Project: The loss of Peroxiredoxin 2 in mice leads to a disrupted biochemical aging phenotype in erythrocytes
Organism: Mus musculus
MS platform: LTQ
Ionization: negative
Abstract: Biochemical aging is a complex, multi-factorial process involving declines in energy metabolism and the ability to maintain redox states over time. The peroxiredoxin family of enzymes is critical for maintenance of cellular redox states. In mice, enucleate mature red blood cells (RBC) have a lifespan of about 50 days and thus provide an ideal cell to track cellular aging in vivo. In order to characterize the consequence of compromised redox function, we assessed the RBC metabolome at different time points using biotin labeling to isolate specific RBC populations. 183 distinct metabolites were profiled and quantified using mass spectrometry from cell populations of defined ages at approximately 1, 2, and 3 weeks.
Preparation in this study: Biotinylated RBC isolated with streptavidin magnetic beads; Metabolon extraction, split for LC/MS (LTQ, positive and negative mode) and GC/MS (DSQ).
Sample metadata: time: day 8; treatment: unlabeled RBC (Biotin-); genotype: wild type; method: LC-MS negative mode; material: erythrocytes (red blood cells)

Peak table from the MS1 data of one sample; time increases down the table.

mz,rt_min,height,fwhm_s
478.3,5.60,9.6e3,4
523.6,5.60,9.5e3,4
437.4,5.60,7.3e3,2
694.3,5.60,7.0e3,3
386.6,5.60,6.5e3,4
843.9,5.60,6.2e3,3
196.3,5.60,3.1e3,3
872.1,5.61,5.1e3,1
665.6,5.61,1.4e4,3
418.5,5.61,1.3e4,12
773.7,5.61,1.1e4,4
291.3,5.61,8.8e3,7
439.4,5.61,8.8e3,4
702.3,5.61,8.8e3,4
401.1,5.62,1.4e4,4
799.1,5.62,1.4e4,2
416.3,5.62,1.3e4,4
459.1,5.62,1.2e4,2
670.7,5.62,1.2e4,2
804.8,5.62,1.1e4,2
485.2,5.62,1.1e4,2
443.3,5.62,9.6e3,3
122.2,5.62,9.1e3,6
442.4,5.62,8.4e3,6
676.7,5.62,2.9e3,4
438.4,5.63,1.5e4,3
802.4,5.63,1.5e4,1
780.3,5.63,1.5e4,3
452.5,5.63,1.3e4,2
511.6,5.63,1.2e4,2
967.7,5.63,1.0e4,2
527.6,5.63,9.7e3,2
725.6,5.63,9.3e3,3
841.8,5.63,6.8e3,2
738.3,5.63,5.8e3,2
882.0,5.63,5.8e3,8
787.0,5.63,5.4e3,2
877.8,5.63,1.4e4,2
649.5,5.63,1.3e4,3
433.6,5.63,1.3e4,2
720.6,5.63,1.2e4,3
504.4,5.63,1.2e4,6
211.2,5.63,1.1e4,7
204.2,5.63,1.1e4,2
661.6,5.63,8.9e3,5
466.5,5.63,8.3e3,2
846.3,5.63,7.9e3,7
294.3,5.63,6.0e3,6
912.3,5.63,5.1e3,3
210.1,5.63,5.1e3,5
616.1,5.63,4.6e3,5
462.0,5.64,1.1e4,2
261.3,5.64,1.1e4,1
747.4,5.64,1.0e4,3
408.5,5.64,1.0e4,3
714.4,5.64,9.9e3,3
776.4,5.64,8.9e3,6
107.9,5.64,8.4e3,4
385.3,5.64,8.0e3,4
259.2,5.64,6.8e3,4
746.4,5.64,6.7e3,4
323.3,5.64,6.6e3,5
470.2,5.65,1.3e4,2
201.2,5.65,1.2e4,3
521.1,5.65,1.2e4,3
742.5,5.65,1.1e4,3
270.9,5.65,1.0e4,2
748.3,5.65,8.8e3,4
574.3,5.65,8.1e3,4
611.5,5.65,8.0e3,6
711.5,5.65,7.6e3,7
758.5,5.65,7.2e3,5
390.3,5.65,6.1e3,10
903.0,5.65,5.7e3,4
414.4,5.65,4.9e3,3
424.5,5.65,1.5e4,1
137.1,5.65,1.4e4,4
512.2,5.65,1.2e4,4
471.0,5.65,1.1e4,2
198.2,5.65,1.0e4,8
749.5,5.65,9.5e3,5
162.2,5.65,8.9e3,2
752.6,5.65,8.9e3,4
195.1,5.65,7.9e3,4
202.3,5.65,6.4e3,3
565.5,5.65,5.8e3,4
590.6,5.65,4.8e3,2
754.7,5.65,4.3e3,2
407.5,5.66,1.3e4,7
373.5,5.66,1.2e4,1
775.8,5.66,1.2e4,8
729.5,5.66,1.2e4,4
689.9,5.66,7.5e3,4
631.4,5.66,7.0e3,1
381.6,5.66,6.6e3,3
712.9,5.66,5.8e3,3
307.2,5.66,5.2e3,3
704.9,5.66,5.1e3,2
606.7,5.66,4.6e3,3
224.3,5.66,3.2e3,4
730.3,5.66,1.5e4,2
843.9,5.66,8.9e3,4
837.2,5.66,8.5e3,3
610.6,5.66,8.4e3,5
624.8,5.66,5.9e3,7
388.7,5.66,5.6e3,4
735.5,5.66,5.5e3,3
781.5,5.66,4.3e3,2
502.3,5.67,1.4e4,5
287.4,5.67,8.2e3,3
270.3,5.67,7.8e3,4
728.6,5.67,7.6e3,5
483.4,5.67,6.7e3,2
324.6,5.67,6.6e3,2
609.4,5.67,6.1e3,6
787.5,5.67,5.8e3,3
687.2,5.67,5.1e3,3
118.1,5.67,3.6e3,2
698.6,5.67,2.9e3,4
751.5,5.68,1.3e4,4
656.9,5.68,9.9e3,2
368.4,5.68,9.6e3,5
845.6,5.68,9.4e3,4
553.6,5.68,7.8e3,5
743.6,5.68,6.1e3,6
796.4,5.68,5.7e3,3
126.2,5.68,5.5e3,2
654.9,5.68,5.2e3,2
671.1,5.68,5.2e3,6
485.1,5.68,4.9e3,3
768.5,5.68,4.3e3,3
522.4,5.68,4.3e3,5
734.8,5.68,4.1e3,4
548.2,5.68,1.2e4,2
901.6,5.68,8.4e3,3
303.3,5.68,7.6e3,12
869.5,5.68,6.0e3,4
456.6,5.68,5.7e3,5
881.3,5.68,5.6e3,5
888.1,5.68,5.4e3,5
440.4,5.68,4.4e3,3
370.4,5.68,4.2e3,7
377.5,5.68,3.6e3,2
682.8,5.68,3.3e3,3
467.6,5.68,3.1e3,6
487.3,5.68,2.8e3,4
441.4,5.69,9.9e3,2
552.5,5.69,8.5e3,7
806.4,5.69,8.2e3,3
691.3,5.69,5.4e3,3
376.3,5.69,5.4e3,5
391.3,5.69,5.3e3,4
482.4,5.69,5.2e3,5
549.5,5.69,4.0e3,8
209.1,5.69,4.0e3,6
434.4,5.69,3.9e3,2
608.1,5.69,2.8e3,3
773.5,5.70,1.3e4,9
465.5,5.70,7.5e3,17
692.9,5.70,6.4e3,2
258.8,5.70,5.9e3,2
592.7,5.70,5.8e3,7
822.8,5.70,4.8e3,2
389.4,5.70,4.4e3,9
738.6,5.70,3.6e3,3
477.5,5.71,1.2e4,2
326.5,5.71,9.4e3,5
422.5,5.71,8.1e3,4
449.5,5.71,7.6e3,16
425.4,5.71,7.5e3,4
647.7,5.71,6.4e3,6
411.4,5.71,6.3e3,5
665.5,5.71,6.2e3,4
263.3,5.71,5.9e3,3
488.6,5.71,5.8e3,4
426.4,5.71,5.6e3,4
380.2,5.71,5.5e3,2
902.6,5.71,5.4e3,4
779.5,5.71,5.3e3,7
694.8,5.71,5.2e3,6
804.4,5.71,4.7e3,4
842.4,5.71,3.6e3,4
714.4,5.71,3.2e3,6
737.8,5.71,3.2e3,2
708.5,5.71,6.1e3,2
244.3,5.71,5.7e3,7
271.2,5.71,5.6e3,4
803.4,5.71,5.4e3,3
593.5,5.71,4.2e3,3
197.1,5.71,4.1e3,5
413.3,5.71,4.0e3,2
388.3,5.71,4.0e3,3
194.2,5.71,3.5e3,8
703.7,5.71,3.1e3,3
402.4,5.72,1.4e4,3
243.1,5.72,1.1e4,2
483.0,5.72,1.1e4,2
369.3,5.72,8.4e3,5
732.6,5.72,7.8e3,3
399.1,5.72,7.8e3,6
